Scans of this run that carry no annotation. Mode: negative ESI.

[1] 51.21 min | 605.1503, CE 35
ions = [(269.046,1000),(311.048,33),(443.312,64),(455.287,29),(473.212,359),(545.309,371),(563.229,677),(587.464,27)]

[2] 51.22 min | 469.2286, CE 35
ions = [(423.289,1000),(425.249,59),(441.332,27)]

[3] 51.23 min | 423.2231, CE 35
ions = [(161.029,105),(291.146,1000)]

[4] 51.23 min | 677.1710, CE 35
ions = [(503.293,68),(560.888,25),(561.526,24),(602.327,181),(603.465,682),(617.642,24),(618.936,21),(634.286,306),(635.161,131),(646.356,348),(647.312,1000),(660.529,56),(661.442,186)]

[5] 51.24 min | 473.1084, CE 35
ions = [(268.234,255),(269.105,1000),(270.090,29),(413.219,150)]

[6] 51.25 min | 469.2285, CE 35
ions = [(423.268,1000),(425.350,53),(441.323,30),(451.310,23)]

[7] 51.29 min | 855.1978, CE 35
ions = [(496.406,143),(503.211,163),(623.360,179),(678.155,343),(735.576,241),(766.471,556),(769.586,137),(790.284,171),(792.535,154),(810.232,656),(811.235,1000),(823.372,188),(832.368,193),(837.359,245)]

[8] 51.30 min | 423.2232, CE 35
ions = [(160.950,120),(291.275,1000)]

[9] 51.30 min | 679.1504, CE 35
ions = [(503.322,24),(601.389,21),(602.387,203),(603.412,513),(619.431,30),(628.424,21),(633.274,43),(634.294,261),(635.239,373),(646.259,249),(647.291,1000),(660.391,40),(661.442,182)]

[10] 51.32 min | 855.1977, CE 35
ions = [(439.297,103),(495.803,87),(678.540,111),(766.500,413),(767.434,96),(809.495,250),(810.391,1000),(811.400,573),(823.422,191),(832.213,150),(833.359,105),(836.447,149),(837.626,399),(839.163,92)]

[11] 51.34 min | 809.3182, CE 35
ions = [(685.258,22),(776.625,181),(777.393,1000)]

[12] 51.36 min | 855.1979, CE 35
ions = [(562.165,123),(586.485,149),(613.990,138),(623.235,230),(675.299,161),(679.301,225),(736.971,143),(766.446,717),(809.703,115),(810.414,900),(811.308,1000),(823.486,179),(836.306,168),(837.433,457)]

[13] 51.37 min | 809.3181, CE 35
ions = [(776.546,161),(777.418,1000)]

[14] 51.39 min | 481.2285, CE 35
ions = [(156.987,146),(160.893,139),(174.875,450),(293.067,288),(305.168,636),(337.219,450),(355.191,158),(363.393,117),(419.267,341),(421.249,860),(435.278,1000),(437.436,204),(453.086,158),(463.237,961)]

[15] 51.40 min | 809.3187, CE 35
ions = [(776.620,168),(777.401,1000)]

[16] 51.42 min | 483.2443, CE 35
ions = [(437.271,1000),(447.336,66)]

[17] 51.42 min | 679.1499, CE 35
ions = [(503.486,55),(561.533,58),(585.367,49),(602.393,344),(603.313,706),(619.212,56),(633.899,71),(634.691,103),(635.430,301),(643.370,59),(646.328,297),(647.287,1000),(660.304,128),(661.459,244)]

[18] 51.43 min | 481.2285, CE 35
ions = [(157.083,97),(160.973,132),(174.883,285),(292.980,119),(305.252,453),(319.284,103),(337.243,379),(363.414,99),(401.213,160),(421.262,432),(435.327,581),(437.412,154),(445.205,167),(463.292,1000)]

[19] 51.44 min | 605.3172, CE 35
ions = [(269.086,1000),(270.184,44),(311.165,42),(443.246,55),(455.242,30),(473.255,356),(474.180,20),(545.319,318),(563.251,624),(564.240,31)]

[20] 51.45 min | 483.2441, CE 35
ions = [(437.352,1000),(447.322,52)]

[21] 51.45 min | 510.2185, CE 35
ions = [(283.222,698),(291.253,283),(305.313,501),(347.360,623),(348.327,840),(363.416,229),(406.211,374),(438.269,424),(448.510,709),(450.349,275),(466.171,1000),(491.351,944),(492.444,330),(494.575,287)]

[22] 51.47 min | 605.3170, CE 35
ions = [(269.058,1000),(270.043,39),(311.072,48),(443.221,81),(455.254,24),(473.226,320),(545.327,350),(563.259,636),(564.432,21)]

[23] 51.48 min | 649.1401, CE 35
ions = [(472.704,202),(473.515,646),(525.254,72),(555.542,48),(573.375,848),(587.464,201),(588.425,81),(589.429,70),(605.410,583),(613.598,51),(616.264,100),(617.368,1000),(630.411,67),(631.311,554)]

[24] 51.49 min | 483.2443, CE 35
ions = [(437.252,1000),(447.300,59)]

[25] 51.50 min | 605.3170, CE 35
ions = [(269.058,1000),(270.001,37),(311.164,41),(443.207,52),(455.238,30),(473.194,324),(545.205,306),(563.229,635),(564.349,27)]

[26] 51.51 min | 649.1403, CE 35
ions = [(472.317,130),(473.486,573),(573.315,599),(587.204,141),(589.347,134),(603.773,39),(605.063,316),(606.476,87),(611.247,45),(613.857,48),(616.339,94),(617.412,1000),(630.498,71),(631.432,492)]

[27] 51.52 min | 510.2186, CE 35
ions = [(282.784,487),(340.933,166),(347.221,214),(348.314,460),(377.334,673),(392.130,144),(405.275,238),(422.509,162),(438.324,209),(448.492,174),(466.270,857),(467.206,295),(491.129,369),(492.318,1000)]

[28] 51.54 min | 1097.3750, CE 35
ions = [(550.645,299),(580.118,262),(618.510,145),(629.190,130),(813.243,213),(919.307,277),(921.751,477),(951.932,287),(981.918,281),(995.391,181),(1011.376,530),(1052.477,119),(1053.681,1000),(1079.136,478)]

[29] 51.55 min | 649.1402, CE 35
ions = [(297.364,38),(455.523,63),(472.161,69),(473.441,1000),(573.319,376),(588.598,167),(589.427,37),(605.231,133),(606.145,99),(607.370,215),(613.042,67),(617.143,580),(630.384,91),(631.360,375)]

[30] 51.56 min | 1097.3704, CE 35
ions = [(434.287,140),(615.446,194),(671.845,140),(751.262,170),(829.369,363),(920.633,435),(921.399,500),(955.146,383),(1011.226,1000),(1021.421,518),(1037.181,273),(1049.393,570),(1053.388,422),(1079.178,925)]

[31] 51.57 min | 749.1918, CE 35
ions = [(525.349,28),(647.149,67),(661.169,272),(687.359,92),(701.362,29),(703.137,80),(705.160,1000),(717.277,21),(731.383,61)]

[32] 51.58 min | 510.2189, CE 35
ions = [(283.185,621),(347.697,226),(377.425,326),(378.308,284),(423.865,422),(438.502,213),(447.289,214),(462.256,264),(465.475,363),(466.225,633),(467.221,239),(487.670,215),(491.381,291),(492.343,1000)]

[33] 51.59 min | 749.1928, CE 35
ions = [(587.297,23),(647.314,46),(661.260,230),(687.311,73),(703.233,54),(705.247,1000),(731.413,34)]

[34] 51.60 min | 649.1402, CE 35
ions = [(473.346,1000),(474.435,154),(573.344,234),(574.441,37),(587.559,57),(589.403,117),(590.115,45),(601.398,38),(605.637,65),(613.573,45),(617.259,209),(618.357,156),(631.359,385),(632.457,145)]

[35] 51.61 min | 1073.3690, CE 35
ions = [(357.828,375),(466.367,160),(526.994,554),(550.227,256),(617.727,689),(667.359,160),(693.294,292),(865.808,415),(879.594,465),(897.501,1000),(911.654,546),(938.266,897),(1041.286,230),(1043.616,889)]

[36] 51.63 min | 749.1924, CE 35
ions = [(587.374,29),(661.221,214),(687.338,99),(705.244,1000)]

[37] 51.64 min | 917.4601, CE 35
ions = [(605.468,132),(617.620,96),(805.324,92),(829.388,79),(845.448,171),(855.672,90),(857.659,122),(870.996,81),(872.664,335),(873.371,1000),(887.426,108),(896.386,644),(897.622,124),(899.576,130)]

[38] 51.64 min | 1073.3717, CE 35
ions = [(457.381,936),(677.611,439),(727.245,913),(896.491,269),(934.635,1000),(1029.379,809),(1036.678,198),(1042.626,351),(1058.238,253)]

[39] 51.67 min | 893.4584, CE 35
ions = [(269.271,43),(519.267,41),(545.151,353),(546.408,47),(547.198,54),(563.255,107),(617.248,45),(680.254,49),(805.393,58),(806.449,44),(849.412,1000),(872.550,127),(873.536,255),(875.225,50)]

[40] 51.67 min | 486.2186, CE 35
ions = [(154.946,222),(283.145,215),(350.358,787),(414.497,698),(431.718,97),(442.492,335),(448.290,401),(467.250,735),(468.451,697),(469.251,1000)]

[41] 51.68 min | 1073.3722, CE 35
ions = [(347.278,209),(431.382,151),(523.278,488),(661.684,653),(672.459,93),(675.348,74),(697.778,371),(721.053,285),(727.165,485),(797.356,161),(947.278,180),(1041.240,250),(1043.146,132),(1055.520,1000)]

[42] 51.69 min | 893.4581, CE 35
ions = [(404.840,58),(545.122,458),(546.235,107),(563.380,104),(587.626,56),(589.401,54),(685.196,61),(787.155,88),(805.540,209),(809.979,65),(849.356,1000),(872.764,168),(873.720,494),(875.398,88)]

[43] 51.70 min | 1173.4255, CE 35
ions = [(619.416,415),(865.615,339),(940.198,683),(1011.459,1000),(1049.263,342)]

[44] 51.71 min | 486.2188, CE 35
ions = [(271.066,126),(281.077,92),(282.301,431),(283.179,256),(324.231,168),(333.249,228),(421.482,131),(442.271,104),(447.363,1000),(448.318,269),(460.387,110),(467.376,874),(468.230,205),(469.499,128)]

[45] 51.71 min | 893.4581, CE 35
ions = [(545.541,88),(546.297,97),(564.261,146),(667.176,88),(704.283,98),(732.255,90),(757.401,1000),(762.270,121),(806.010,94),(820.818,88),(850.316,792),(869.620,90),(873.975,120),(876.232,209)]

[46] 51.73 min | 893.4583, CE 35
ions = [(269.100,90),(468.652,162),(507.463,76),(545.273,262),(565.413,93),(617.386,71),(631.018,86),(771.500,145),(831.291,112),(849.180,688),(872.598,434),(873.585,1000),(874.490,75),(875.279,262)]

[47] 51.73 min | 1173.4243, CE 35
ions = [(535.314,255),(562.922,110),(847.070,252),(902.281,259),(975.191,194),(1149.758,1000),(1155.042,381)]

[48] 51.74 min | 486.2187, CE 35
ions = [(151.942,256),(173.201,282),(282.099,969),(283.113,562),(291.123,207),(305.312,240),(312.903,410),(431.337,430),(443.430,598),(447.026,211),(448.140,1000),(456.173,291),(467.402,495),(468.280,444)]

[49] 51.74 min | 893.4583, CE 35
ions = [(530.308,88),(546.352,82),(548.176,90),(603.394,78),(606.176,56),(748.472,53),(757.462,354),(762.430,126),(763.396,154),(806.445,140),(840.385,52),(850.270,1000),(872.354,161),(874.691,321)]

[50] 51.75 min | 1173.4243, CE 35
ions = [(478.458,286),(519.442,328),(606.364,378),(696.553,150),(802.505,1000),(858.555,782),(912.474,349),(945.771,528),(978.429,208),(1098.536,738),(1111.426,450),(1156.158,397),(1156.794,565),(1157.657,358)]

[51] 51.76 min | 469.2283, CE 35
ions = [(423.326,1000)]

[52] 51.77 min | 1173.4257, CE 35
ions = [(795.361,218),(844.075,241),(903.662,135),(1129.824,98),(1137.226,307),(1153.931,836),(1155.557,1000)]

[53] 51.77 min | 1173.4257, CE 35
ions = [(651.418,563),(745.898,674),(749.532,257),(772.571,346),(783.447,341),(929.364,322),(948.673,268),(953.524,379),(1071.926,797),(1087.889,774),(1141.787,174),(1156.003,1000)]

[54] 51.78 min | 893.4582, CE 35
ions = [(417.398,105),(472.411,152),(503.970,113),(546.236,126),(572.543,198),(586.243,140),(625.395,117),(757.239,662),(763.575,216),(805.288,110),(850.341,1000),(873.622,402),(874.636,821),(876.356,430)]

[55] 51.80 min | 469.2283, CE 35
ions = [(423.281,1000)]

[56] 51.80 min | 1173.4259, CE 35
ions = [(488.102,386),(563.469,409),(643.621,820),(762.532,757),(848.475,1000),(865.319,500),(960.279,309),(982.328,863),(984.461,582),(1078.653,500),(1100.286,433),(1101.656,727),(1143.326,615),(1155.485,378)]

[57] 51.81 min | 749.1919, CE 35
ions = [(524.328,84),(538.542,41),(647.534,99),(662.353,146),(688.297,151),(689.559,134),(690.485,103),(702.378,50),(705.529,166),(706.318,1000),(707.084,77),(707.827,31),(719.202,33),(720.400,44)]

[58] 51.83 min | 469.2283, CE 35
ions = [(423.295,1000)]

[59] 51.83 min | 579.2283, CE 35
ions = [(447.219,74),(535.344,1000),(560.172,27),(561.226,45)]

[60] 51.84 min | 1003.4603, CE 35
ions = [(562.666,38),(563.751,34),(605.411,64),(790.787,55),(823.415,50),(826.385,77),(827.469,1000),(841.568,75),(914.845,168),(943.422,63),(953.353,41),(959.481,310),(971.361,517),(985.521,149)]

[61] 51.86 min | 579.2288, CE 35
ions = [(535.383,1000)]

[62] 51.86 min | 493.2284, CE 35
ions = [(240.988,40),(275.198,43),(331.014,35),(360.297,51),(361.219,115),(389.302,98),(417.277,38),(447.361,1000),(448.363,55),(449.369,675),(450.427,64),(465.381,105),(474.304,74),(475.256,124)]

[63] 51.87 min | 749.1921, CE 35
ions = [(348.223,58),(538.243,51),(546.228,62),(564.147,48),(583.938,52),(637.915,56),(647.719,67),(650.210,63),(662.268,267),(687.912,88),(690.277,86),(705.513,44),(706.234,1000),(731.760,46)]

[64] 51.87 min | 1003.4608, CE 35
ions = [(577.352,51),(605.242,133),(647.596,96),(677.593,55),(731.572,60),(756.766,61),(779.568,74),(827.432,1000),(841.761,65),(915.389,49),(958.823,97),(959.608,261),(971.484,667),(985.375,153)]

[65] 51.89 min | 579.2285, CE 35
ions = [(535.334,1000)]

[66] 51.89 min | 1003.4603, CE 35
ions = [(599.467,63),(605.224,119),(645.431,60),(826.753,65),(827.555,543),(841.568,165),(914.849,91),(941.643,61),(955.455,54),(958.841,83),(959.540,312),(971.327,1000),(973.415,90),(985.399,224)]

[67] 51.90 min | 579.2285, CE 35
ions = [(399.093,119),(403.328,95),(404.367,125),(465.369,274),(491.421,115),(527.402,74),(534.419,76),(535.208,110),(536.300,1000),(548.315,139),(555.427,71),(562.499,251),(563.474,166),(573.368,248)]

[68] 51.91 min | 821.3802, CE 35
ions = [(423.260,65),(581.246,75),(645.306,93),(653.334,59),(697.312,75),(702.077,72),(702.722,64),(703.372,1000),(705.302,83),(761.339,70),(776.555,89),(777.386,301),(789.197,126),(803.464,61)]

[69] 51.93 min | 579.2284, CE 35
ions = [(269.003,195),(376.868,92),(399.084,241),(417.206,75),(465.327,246),(508.395,54),(521.495,173),(533.574,103),(536.250,1000),(537.001,79),(545.201,98),(562.060,66),(563.416,59),(573.277,310)]

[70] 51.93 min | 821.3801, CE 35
ions = [(423.369,44),(581.278,56),(645.348,102),(653.261,49),(697.196,78),(698.291,50),(702.238,92),(703.375,1000),(705.126,93),(761.281,37),(776.507,70),(777.365,188),(789.308,70),(803.468,49)]

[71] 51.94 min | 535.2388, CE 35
ions = [(161.051,26),(175.027,105),(259.051,23),(317.323,335),(403.057,28),(413.323,68),(417.326,29),(431.412,1000),(449.281,51),(475.283,261),(493.252,93),(499.371,22),(517.332,289)]

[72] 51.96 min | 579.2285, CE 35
ions = [(269.247,152),(317.197,133),(465.110,97),(530.389,52),(535.518,79),(536.416,1000),(545.304,64),(550.731,80),(552.172,52),(555.348,163),(561.397,63),(562.763,102),(573.284,650),(574.320,55)]

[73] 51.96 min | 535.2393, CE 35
ions = [(156.873,82),(161.059,60),(175.052,175),(317.196,525),(359.074,47),(413.375,70),(417.386,286),(431.339,1000),(449.340,92),(475.331,401),(489.477,44),(493.422,90),(498.882,75),(517.307,479)]

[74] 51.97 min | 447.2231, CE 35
ions = [(131.057,36),(142.993,45),(148.967,161),(160.986,179),(178.907,85),(190.992,63),(233.065,65),(279.204,232),(293.207,43),(315.259,1000)]

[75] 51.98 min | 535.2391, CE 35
ions = [(174.888,177),(299.292,77),(317.281,210),(339.065,53),(413.361,158),(417.353,68),(431.358,1000),(447.202,93),(449.354,171),(473.233,144),(475.293,472),(493.384,155),(499.281,78),(517.335,633)]

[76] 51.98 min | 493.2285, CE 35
ions = [(160.963,280),(241.100,370),(275.135,214),(331.392,536),(388.314,152),(394.362,158),(431.717,118),(433.349,217),(447.438,552),(449.380,944),(450.368,1000),(452.450,113),(475.663,452),(479.207,234)]

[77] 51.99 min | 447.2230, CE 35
ions = [(131.121,54),(143.114,31),(148.969,183),(160.969,114),(178.968,55),(190.978,114),(233.093,50),(243.082,33),(279.323,323),(293.027,60),(314.679,97),(315.285,1000),(339.141,25)]

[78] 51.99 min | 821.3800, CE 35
ions = [(581.303,37),(645.382,166),(653.351,40),(671.328,47),(673.430,55),(697.179,62),(698.319,47),(702.526,111),(703.310,1000),(705.233,90),(776.656,76),(777.312,178),(789.340,51),(803.132,46)]

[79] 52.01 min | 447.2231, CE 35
ions = [(142.968,30),(148.963,257),(161.027,201),(179.152,102),(191.071,51),(220.795,27),(232.973,39),(293.125,95),(315.300,1000),(339.164,24),(402.332,20)]

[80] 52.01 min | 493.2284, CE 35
ions = [(185.100,41),(274.950,47),(313.306,72),(317.368,64),(332.235,37),(431.351,33),(433.270,27),(447.274,349),(448.291,1000),(449.370,291),(450.366,110),(451.914,45),(474.895,67),(476.180,56)]

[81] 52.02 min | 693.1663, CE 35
ions = [(489.330,61),(517.378,1000),(525.268,59),(589.440,73),(602.050,59),(603.312,71),(631.471,95),(648.556,68),(649.588,326),(651.691,53),(657.638,51),(660.479,122),(661.549,111),(675.400,308)]

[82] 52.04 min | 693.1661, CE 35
ions = [(497.179,90),(516.499,115),(517.446,1000),(523.472,75),(530.758,51),(533.296,90),(566.987,71),(586.155,58),(587.572,91),(607.151,63),(617.109,76),(631.534,146),(661.132,438),(675.490,204)]

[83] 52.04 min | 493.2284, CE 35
ions = [(163.005,71),(270.112,127),(276.198,104),(313.358,142),(314.368,152),(332.220,122),(355.358,114),(364.280,123),(406.171,82),(447.250,185),(448.307,1000),(450.294,554),(476.421,164),(480.276,84)]

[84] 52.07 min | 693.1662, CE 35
ions = [(423.428,46),(427.358,47),(438.950,41),(495.262,56),(517.371,1000),(531.590,78),(537.500,46),(589.300,42),(631.219,117),(649.578,186),(662.023,89),(663.128,102),(674.175,110),(675.414,354)]

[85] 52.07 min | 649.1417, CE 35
ions = [(297.175,54),(298.184,72),(299.171,32),(313.127,1000),(355.148,149),(472.403,37),(473.402,140),(516.964,39),(588.372,41),(589.306,80),(605.297,90),(606.426,56),(607.298,241),(631.440,27)]

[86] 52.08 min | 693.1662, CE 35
ions = [(517.434,1000),(518.373,308),(531.529,44),(573.196,50),(589.492,37),(599.209,37),(631.508,98),(632.805,50),(633.544,92),(649.403,101),(650.355,51),(661.348,141),(675.305,243),(676.331,158)]

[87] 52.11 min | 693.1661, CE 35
ions = [(400.284,62),(430.958,43),(432.769,42),(517.442,1000),(518.531,154),(591.229,60),(617.299,113),(619.284,74),(621.185,53),(649.538,163),(661.410,399),(662.567,87),(675.401,478),(676.385,78)]

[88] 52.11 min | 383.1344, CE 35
ions = [(164.000,293),(179.023,1000)]

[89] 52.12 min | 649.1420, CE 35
ions = [(298.195,136),(299.149,109),(313.083,1000),(314.182,636),(355.088,102),(356.134,114),(473.345,582),(474.413,140),(589.649,122),(590.460,92),(606.454,82),(607.359,159),(608.301,255),(631.537,140)]

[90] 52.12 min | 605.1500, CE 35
ions = [(269.050,1000),(311.146,37),(443.170,48),(455.234,27),(473.285,285),(545.225,363),(563.319,587)]

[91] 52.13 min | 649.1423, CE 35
ions = [(297.179,45),(298.176,76),(299.266,30),(313.138,1000),(355.154,124),(472.411,26),(473.421,62),(517.036,32),(587.386,25),(588.324,30),(589.373,106),(605.212,156),(606.255,56),(607.191,226)]

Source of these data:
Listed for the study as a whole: Petroselinum crispum, blank sample
MS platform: LTQ-FT (Thermo Fisher Scientific)
Run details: treatment: cultivation shelf grown, 15N labeled; tissue: shoot; organism: Petroselinum crispum
Project: LC-MS analysis of parsley
